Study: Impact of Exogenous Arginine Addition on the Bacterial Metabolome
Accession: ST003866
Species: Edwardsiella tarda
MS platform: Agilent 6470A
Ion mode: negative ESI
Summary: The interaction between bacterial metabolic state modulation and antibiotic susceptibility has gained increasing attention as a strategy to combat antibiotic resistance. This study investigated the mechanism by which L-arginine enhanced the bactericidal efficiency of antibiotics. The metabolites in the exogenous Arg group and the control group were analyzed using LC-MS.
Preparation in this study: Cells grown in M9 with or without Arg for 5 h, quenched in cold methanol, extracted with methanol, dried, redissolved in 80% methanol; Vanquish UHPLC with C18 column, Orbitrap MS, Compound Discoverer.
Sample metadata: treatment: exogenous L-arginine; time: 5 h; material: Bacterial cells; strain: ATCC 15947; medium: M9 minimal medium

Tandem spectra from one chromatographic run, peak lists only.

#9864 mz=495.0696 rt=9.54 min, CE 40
Product m/z | I
:-: | :-:
78.958 | 0.050
152.995 | 0.108
267.233 | 1.000

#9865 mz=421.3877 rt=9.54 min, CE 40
Product m/z | I
:-: | :-:
78.958 | 0.099
110.984 | 0.074
167.010 | 0.098
253.217 | 1.000
254.220 | 0.071

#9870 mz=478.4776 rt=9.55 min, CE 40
Product m/z | I
:-: | :-:
78.958 | 0.153
140.011 | 0.050
196.037 | 0.092
281.249 | 1.000
282.251 | 0.040

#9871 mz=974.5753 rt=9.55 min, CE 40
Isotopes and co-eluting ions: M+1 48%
Product m/z | I
:-: | :-:
78.958 | 0.064
152.995 | 0.106
267.233 | 1.000
268.238 | 0.058
495.272 | 0.750
496.279 | 0.052

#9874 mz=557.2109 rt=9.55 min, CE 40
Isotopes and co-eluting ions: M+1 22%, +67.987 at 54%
Product m/z | I
:-: | :-:
78.958 | 0.185
110.984 | 0.094
112.984 | 0.063
152.995 | 0.044
167.011 | 0.182
185.021 | 0.041
222.945 | 0.093
253.217 | 1.000
357.173 | 0.046
421.236 | 0.623
489.222 | 0.306

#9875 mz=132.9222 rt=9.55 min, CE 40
Product m/z | I
:-: | :-:
100.932 | 0.057
115.919 | 1.000
116.919 | 0.080
117.917 | 0.062
132.922 | 0.101

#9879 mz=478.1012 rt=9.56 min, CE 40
Product m/z | I
:-: | :-:
78.958 | 0.137
140.011 | 0.044
196.037 | 0.086
281.249 | 1.000

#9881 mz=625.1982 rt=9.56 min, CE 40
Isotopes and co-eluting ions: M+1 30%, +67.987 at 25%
Product m/z | I
:-: | :-:
78.958 | 0.155
112.984 | 0.170
152.995 | 0.077
167.010 | 0.144
217.841 | 0.059
217.866 | 0.625
253.217 | 1.000
421.237 | 0.504
489.224 | 0.223
504.283 | 0.054

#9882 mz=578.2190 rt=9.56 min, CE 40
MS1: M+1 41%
Product m/z | I
:-: | :-:
78.958 | 1.000
99.925 | 0.095
115.919 | 0.101
116.927 | 0.071
152.995 | 0.961
178.883 | 0.140
179.892 | 0.137
180.899 | 0.073
196.894 | 0.215
217.832 | 0.167
217.872 | 0.163
217.909 | 0.071
224.860 | 0.091
267.232 | 0.441
281.249 | 0.105
464.279 | 0.180
542.202 | 0.086
578.221 | 0.472

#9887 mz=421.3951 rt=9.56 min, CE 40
Product m/z | I
:-: | :-:
78.958 | 0.108
110.984 | 0.076
167.010 | 0.099
253.217 | 1.000
254.220 | 0.063

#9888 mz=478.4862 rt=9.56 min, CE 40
Product m/z | I
:-: | :-:
78.958 | 0.137
140.011 | 0.043
196.037 | 0.091
281.249 | 1.000
282.252 | 0.049

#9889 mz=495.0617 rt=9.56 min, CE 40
Product m/z | I
:-: | :-:
78.958 | 0.058
152.995 | 0.122
267.233 | 1.000

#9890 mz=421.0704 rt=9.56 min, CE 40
Product m/z | I
:-: | :-:
78.958 | 0.098
110.984 | 0.072
167.010 | 0.095
253.217 | 1.000

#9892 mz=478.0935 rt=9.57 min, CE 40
Product m/z | I
:-: | :-:
78.958 | 0.156
140.011 | 0.054
196.037 | 0.082
281.248 | 1.000

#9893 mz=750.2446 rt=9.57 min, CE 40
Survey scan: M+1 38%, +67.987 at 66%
Product m/z | I
:-: | :-:
78.958 | 0.186
112.985 | 0.283
196.037 | 0.142
224.842 | 0.099
277.157 | 0.087
281.248 | 1.000
478.296 | 0.513
546.286 | 0.229
600.944 | 0.079

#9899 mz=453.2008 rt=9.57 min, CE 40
Product m/z | I
:-: | :-:
78.958 | 0.114
112.984 | 1.000
167.087 | 0.031
180.972 | 0.145
185.078 | 0.035
223.150 | 0.077
225.185 | 0.031
248.960 | 0.318
255.232 | 0.092
256.236 | 0.283
316.948 | 0.037
437.171 | 0.030
453.203 | 0.501

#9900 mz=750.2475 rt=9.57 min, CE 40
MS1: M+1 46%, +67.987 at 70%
Product m/z | I
:-: | :-:
71.094 | 0.097
78.958 | 0.143
102.067 | 0.129
112.984 | 0.229
138.034 | 0.108
140.011 | 0.144
196.037 | 0.227
213.845 | 0.149
257.744 | 0.110
281.249 | 1.000
478.296 | 0.377
499.399 | 0.104
546.281 | 0.292

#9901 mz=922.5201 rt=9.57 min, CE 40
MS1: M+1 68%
Product m/z | I
:-: | :-:
78.958 | 0.305
83.111 | 0.091
97.060 | 0.098
217.830 | 0.697
217.857 | 0.344
253.216 | 0.583
281.248 | 1.000
421.236 | 0.370
478.292 | 0.721
594.513 | 0.092
731.123 | 0.078

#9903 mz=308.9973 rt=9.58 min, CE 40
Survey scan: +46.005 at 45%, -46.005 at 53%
Product m/z | I
:-: | :-:
104.953 | 1.000
204.989 | 0.694
220.178 | 0.453
224.139 | 0.212
224.859 | 0.341
224.995 | 0.341

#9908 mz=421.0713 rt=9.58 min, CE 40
Product m/z | I
:-: | :-:
78.958 | 0.120
110.984 | 0.072
152.995 | 0.048
167.011 | 0.087
253.217 | 1.000

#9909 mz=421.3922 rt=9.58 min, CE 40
Product m/z | I
:-: | :-:
78.958 | 0.119
110.984 | 0.080
152.995 | 0.060
167.011 | 0.098
253.217 | 1.000
254.220 | 0.067

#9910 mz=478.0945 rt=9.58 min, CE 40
Product m/z | I
:-: | :-:
78.958 | 0.168
140.011 | 0.048
196.037 | 0.097
281.249 | 1.000

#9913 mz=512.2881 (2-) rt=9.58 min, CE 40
Product m/z | I
:-: | :-:
74.484 | 0.067
74.489 | 0.066
78.318 | 0.060
78.958 | 0.227
91.959 | 0.063
109.171 | 0.059
152.618 | 0.072
152.995 | 0.448
217.969 | 0.107
217.994 | 0.721
253.218 | 0.110
267.233 | 1.000
268.238 | 0.091
303.438 | 0.100
512.287 | 0.505
881.244 | 0.071

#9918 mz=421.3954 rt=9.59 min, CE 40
Product m/z | I
:-: | :-:
78.958 | 0.124
110.984 | 0.073
152.995 | 0.081
167.011 | 0.094
253.217 | 1.000
254.221 | 0.061

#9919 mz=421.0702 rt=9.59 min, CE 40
Product m/z | I
:-: | :-:
78.958 | 0.118
110.984 | 0.065
152.995 | 0.084
167.010 | 0.095
253.217 | 1.000

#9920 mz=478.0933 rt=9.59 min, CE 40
Product m/z | I
:-: | :-:
78.958 | 0.136
140.011 | 0.044
196.037 | 0.096
281.248 | 1.000

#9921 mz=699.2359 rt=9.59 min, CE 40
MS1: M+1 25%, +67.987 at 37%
Product m/z | I
:-: | :-:
76.897 | 0.048
78.958 | 0.070
112.985 | 0.084
152.995 | 0.166
196.992 | 0.057
238.175 | 0.051
267.233 | 1.000
495.272 | 0.601
544.793 | 0.052
563.260 | 0.087

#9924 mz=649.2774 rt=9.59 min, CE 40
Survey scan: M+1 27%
Product m/z | I
:-: | :-:
76.959 | 0.068
78.958 | 1.000
96.968 | 0.089
100.933 | 0.065
115.919 | 0.132
130.943 | 0.165
152.995 | 0.629
171.005 | 0.323
267.232 | 0.103
332.184 | 0.080
421.235 | 0.122
449.050 | 0.071
564.152 | 0.068
649.282 | 0.279

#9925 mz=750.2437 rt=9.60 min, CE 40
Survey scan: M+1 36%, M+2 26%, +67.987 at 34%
Product m/z | I
:-: | :-:
78.958 | 0.157
112.985 | 0.345
196.037 | 0.254
281.248 | 1.000
455.372 | 0.186
478.293 | 0.630

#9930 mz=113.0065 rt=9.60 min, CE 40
Product m/z | I
:-: | :-:
68.994 | 1.000
84.989 | 0.178
97.930 | 0.366

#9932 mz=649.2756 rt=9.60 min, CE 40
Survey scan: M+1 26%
Product m/z | I
:-: | :-:
78.958 | 1.000
115.919 | 0.143
130.943 | 0.094
152.995 | 0.515
171.006 | 0.396
267.233 | 0.080
279.090 | 0.061
333.007 | 0.065
361.745 | 0.065
401.950 | 0.070
421.237 | 0.102
588.515 | 0.068
649.279 | 0.270

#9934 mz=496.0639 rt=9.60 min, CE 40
Product m/z | I
:-: | :-:
78.958 | 0.086
152.995 | 0.158
227.032 | 0.033
267.233 | 1.000
268.236 | 0.489

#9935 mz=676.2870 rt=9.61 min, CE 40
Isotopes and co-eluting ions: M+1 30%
Product m/z | I
:-: | :-:
76.900 | 0.092
78.958 | 1.000
86.026 | 0.089
96.968 | 0.449
152.995 | 0.366
245.230 | 0.104
267.234 | 0.348
268.235 | 0.097
421.237 | 0.159
444.088 | 0.091
544.499 | 0.119
562.252 | 0.134
676.289 | 0.263

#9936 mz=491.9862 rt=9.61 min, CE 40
Product m/z | I
:-: | :-:
78.958 | 0.310
119.907 | 0.045
152.995 | 0.312
199.090 | 0.048
224.032 | 0.054
224.865 | 0.053
227.201 | 0.185
253.217 | 0.182
254.220 | 0.121
255.224 | 0.104
267.233 | 1.000
281.248 | 0.596
367.971 | 0.050
423.243 | 0.098
424.246 | 0.144

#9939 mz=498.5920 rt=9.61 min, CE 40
Product m/z | I
:-: | :-:
78.958 | 0.105
80.962 | 0.040
152.995 | 0.154
153.998 | 0.032
154.999 | 0.063
229.036 | 0.031
253.216 | 0.036
267.233 | 0.343
268.236 | 1.000
269.239 | 0.490
270.242 | 0.524

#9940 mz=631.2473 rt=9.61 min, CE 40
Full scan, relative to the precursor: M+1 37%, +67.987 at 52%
Product m/z | I
:-: | :-:
78.958 | 0.116
112.984 | 0.074
152.995 | 0.156
187.207 | 0.040
218.845 | 0.112
218.867 | 0.145
218.887 | 0.049
258.300 | 0.039
267.233 | 1.000
290.950 | 0.044
453.967 | 0.036
495.272 | 0.600
495.346 | 0.060
538.729 | 0.035
563.256 | 0.048

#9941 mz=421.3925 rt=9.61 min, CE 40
Product m/z | I
:-: | :-:
78.958 | 0.174
110.984 | 0.065
152.995 | 0.215
167.011 | 0.084
253.217 | 1.000
254.221 | 0.049

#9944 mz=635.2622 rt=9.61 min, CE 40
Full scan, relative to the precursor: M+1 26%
Product m/z | I
:-: | :-:
78.958 | 0.689
152.995 | 0.461
171.004 | 0.114
218.134 | 1.000
280.083 | 0.103
407.224 | 0.132
430.896 | 0.100
571.047 | 0.100
635.263 | 0.246

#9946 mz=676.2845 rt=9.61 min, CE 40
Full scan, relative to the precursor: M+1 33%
Product m/z | I
:-: | :-:
75.977 | 0.106
78.958 | 1.000
96.969 | 0.450
152.995 | 0.432
219.117 | 0.664
219.144 | 0.312
267.233 | 0.462
268.236 | 0.166
421.236 | 0.143
676.292 | 0.221

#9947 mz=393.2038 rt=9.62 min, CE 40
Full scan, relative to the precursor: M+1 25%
Product m/z | I
:-: | :-:
77.937 | 0.107
123.991 | 0.122
208.053 | 0.102
219.098 | 0.206
219.131 | 0.194
224.860 | 0.181
224.887 | 0.109
225.186 | 1.000
381.247 | 0.105
393.206 | 0.160

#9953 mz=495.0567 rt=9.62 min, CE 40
Product m/z | I
:-: | :-:
78.958 | 0.047
152.995 | 0.107
267.233 | 1.000

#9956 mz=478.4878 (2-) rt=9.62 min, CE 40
Product m/z | I
:-: | :-:
78.958 | 0.106
140.011 | 0.041
196.037 | 0.093
281.248 | 1.000
282.252 | 0.049

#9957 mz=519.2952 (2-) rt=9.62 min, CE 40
Product m/z | I
:-: | :-:
78.958 | 0.271
110.975 | 0.120
128.694 | 0.131
152.995 | 0.498
195.568 | 0.122
200.652 | 0.105
218.322 | 0.909
218.348 | 0.363
253.218 | 0.251
254.221 | 0.279
267.233 | 1.000
291.150 | 0.129
303.444 | 0.163
314.986 | 0.151
315.465 | 0.117
451.260 | 0.172
452.274 | 0.192

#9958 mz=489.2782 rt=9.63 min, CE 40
Product m/z | I
:-: | :-:
78.958 | 0.181
110.984 | 0.066
152.995 | 0.200
167.010 | 0.096
253.217 | 1.000
421.236 | 0.647

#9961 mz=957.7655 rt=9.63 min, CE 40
Product m/z | I
:-: | :-:
78.958 | 0.177
152.994 | 0.151
218.255 | 0.144
253.216 | 1.000
371.895 | 0.164
421.237 | 0.824
721.373 | 0.143
879.168 | 0.152

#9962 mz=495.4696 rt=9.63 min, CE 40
Product m/z | I
:-: | :-:
78.958 | 0.054
152.995 | 0.118
267.233 | 1.000
268.236 | 0.032

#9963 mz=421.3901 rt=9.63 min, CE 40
Product m/z | I
:-: | :-:
78.958 | 0.233
110.984 | 0.063
152.995 | 0.372
167.011 | 0.084
253.217 | 1.000
254.220 | 0.058

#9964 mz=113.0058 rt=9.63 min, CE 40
Product m/z | I
:-: | :-:
68.994 | 1.000
84.990 | 0.222
93.130 | 0.066
97.930 | 0.310
109.089 | 0.063

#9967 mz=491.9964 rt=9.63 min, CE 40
Product m/z | I
:-: | :-:
78.958 | 0.240
107.906 | 0.046
152.995 | 0.294
180.068 | 0.051
214.219 | 0.052
227.201 | 0.175
253.217 | 0.195
254.221 | 0.075
255.223 | 0.123
267.233 | 1.000
281.248 | 0.255
295.262 | 0.105
423.242 | 0.127
424.247 | 0.122

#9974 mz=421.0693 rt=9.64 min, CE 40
Product m/z | I
:-: | :-:
78.958 | 0.285
110.984 | 0.068
152.995 | 0.471
167.011 | 0.083
253.217 | 1.000

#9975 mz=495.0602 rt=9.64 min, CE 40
Product m/z | I
:-: | :-:
78.958 | 0.050
152.995 | 0.108
267.233 | 1.000

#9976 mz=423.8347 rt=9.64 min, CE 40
Product m/z | I
:-: | :-:
78.958 | 0.550
80.962 | 0.104
110.984 | 0.087
152.995 | 0.550
153.998 | 0.158
154.999 | 0.280
167.010 | 0.073
169.014 | 0.058
220.972 | 0.047
227.201 | 0.714
253.217 | 0.548
254.220 | 0.497
255.223 | 1.000
256.226 | 0.047

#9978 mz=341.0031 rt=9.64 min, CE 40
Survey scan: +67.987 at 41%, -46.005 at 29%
Product m/z | I
:-: | :-:
216.989 | 0.210
218.143 | 1.000
280.980 | 0.108
301.707 | 0.093
305.283 | 0.094

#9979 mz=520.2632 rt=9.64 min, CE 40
Product m/z | I
:-: | :-:
78.958 | 0.332
94.913 | 0.056
112.984 | 1.000
152.995 | 0.265
159.139 | 0.057
180.972 | 0.079
217.783 | 0.844
248.960 | 0.371
255.233 | 0.285
257.040 | 0.088
267.232 | 0.172
268.237 | 0.107
316.949 | 0.196
340.402 | 0.065
427.801 | 0.071
452.279 | 0.341

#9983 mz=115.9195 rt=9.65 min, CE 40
Product m/z | I
:-: | :-:
99.925 | 0.326
100.924 | 0.015
115.920 | 1.000

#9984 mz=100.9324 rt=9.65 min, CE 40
Product m/z | I
:-: | :-:
57.033 | 0.009
60.942 | 0.006
83.930 | 0.008
86.000 | 0.049
97.875 | 0.006
100.932 | 1.000

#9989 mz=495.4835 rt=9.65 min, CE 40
Product m/z | I
:-: | :-:
78.958 | 0.050
152.995 | 0.113
267.233 | 1.000
268.235 | 0.030

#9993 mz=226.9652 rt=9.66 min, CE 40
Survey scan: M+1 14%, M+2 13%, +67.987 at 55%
Product m/z | I
:-: | :-:
52.919 | 0.032
70.998 | 0.051
86.993 | 0.109
92.995 | 0.037
102.988 | 0.230
114.987 | 0.138
130.982 | 1.000
142.991 | 0.081
158.977 | 0.972
159.979 | 0.041
162.998 | 0.063
186.998 | 0.038
206.987 | 0.052
217.796 | 0.051
217.818 | 0.430
222.081 | 0.030

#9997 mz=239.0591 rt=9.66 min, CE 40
Product m/z | I
:-: | :-:
74.990 | 0.074
91.021 | 0.053
102.956 | 0.440
149.009 | 0.057
218.066 | 0.442
223.028 | 1.000

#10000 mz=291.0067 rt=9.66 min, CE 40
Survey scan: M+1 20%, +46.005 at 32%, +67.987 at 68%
Product m/z | I
:-: | :-:
53.900 | 0.352
112.984 | 0.904
166.991 | 0.713
186.999 | 0.759
207.005 | 0.629
218.267 | 0.779
230.986 | 0.529
250.992 | 1.000

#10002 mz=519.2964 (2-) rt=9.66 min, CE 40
Product m/z | I
:-: | :-:
78.958 | 0.541
86.962 | 0.123
104.370 | 0.130
134.045 | 0.122
152.995 | 0.336
160.775 | 0.132
218.132 | 0.408
218.171 | 0.257
218.210 | 0.142
224.867 | 0.209
253.216 | 0.174
254.221 | 0.249
267.233 | 1.000
295.265 | 0.153
314.987 | 0.172
452.280 | 0.155
519.299 | 0.260
583.098 | 0.128

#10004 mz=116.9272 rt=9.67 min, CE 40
Product m/z | I
:-: | :-:
99.925 | 0.184
100.925 | 0.038
116.928 | 1.000

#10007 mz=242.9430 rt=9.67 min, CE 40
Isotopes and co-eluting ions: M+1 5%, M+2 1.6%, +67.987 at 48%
Product m/z | I
:-: | :-:
118.965 | 0.164
146.960 | 0.718
160.976 | 0.032
174.955 | 1.000
220.930 | 0.040

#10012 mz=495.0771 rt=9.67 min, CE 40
Product m/z | I
:-: | :-:
78.958 | 0.048
152.995 | 0.109
267.233 | 1.000

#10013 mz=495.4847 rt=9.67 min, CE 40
Product m/z | I
:-: | :-:
78.958 | 0.053
152.995 | 0.117
267.233 | 1.000
268.236 | 0.036

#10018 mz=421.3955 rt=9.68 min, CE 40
Product m/z | I
:-: | :-:
78.958 | 0.263
110.984 | 0.059
152.995 | 0.476
167.010 | 0.080
253.217 | 1.000
254.221 | 0.056

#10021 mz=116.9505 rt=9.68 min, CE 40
Product m/z | I
:-: | :-:
99.925 | 1.000
100.925 | 0.221
116.954 | 0.051

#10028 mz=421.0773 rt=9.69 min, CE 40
Product m/z | I
:-: | :-:
78.958 | 0.276
110.984 | 0.064
152.995 | 0.416
167.011 | 0.090
253.217 | 1.000

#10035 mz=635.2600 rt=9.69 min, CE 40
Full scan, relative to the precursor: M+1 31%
Product m/z | I
:-: | :-:
78.958 | 1.000
96.969 | 0.132
152.994 | 0.612
171.005 | 0.292
224.855 | 0.194
446.136 | 0.125
635.265 | 0.264

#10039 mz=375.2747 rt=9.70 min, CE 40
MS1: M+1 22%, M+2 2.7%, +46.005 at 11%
Product m/z | I
:-: | :-:
102.956 | 1.000
112.985 | 0.151
238.931 | 0.178
314.990 | 0.186

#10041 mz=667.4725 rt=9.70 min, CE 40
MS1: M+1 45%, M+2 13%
Product m/z | I
:-: | :-:
100.932 | 0.249
115.920 | 1.000
130.943 | 0.455
218.973 | 0.075
219.001 | 0.108
227.202 | 0.032
267.233 | 0.030

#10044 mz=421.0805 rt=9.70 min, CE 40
Product m/z | I
:-: | :-:
78.958 | 0.222
110.984 | 0.062
152.995 | 0.344
167.011 | 0.081
253.217 | 1.000

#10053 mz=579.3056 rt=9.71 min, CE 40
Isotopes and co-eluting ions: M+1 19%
Product m/z | I
:-: | :-:
56.968 | 0.094
78.958 | 0.565
102.955 | 0.467
112.984 | 0.136
137.939 | 0.090
152.995 | 0.719
267.233 | 1.000
517.304 | 0.375
579.311 | 0.156

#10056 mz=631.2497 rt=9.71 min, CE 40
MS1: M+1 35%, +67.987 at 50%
Product m/z | I
:-: | :-:
55.892 | 0.146
112.984 | 0.376
116.854 | 0.109
121.962 | 0.135
146.935 | 0.126
152.995 | 0.224
188.976 | 0.117
218.147 | 1.000
218.174 | 0.465
249.841 | 0.141
267.234 | 0.592
290.949 | 0.273
411.311 | 0.135
495.276 | 0.303
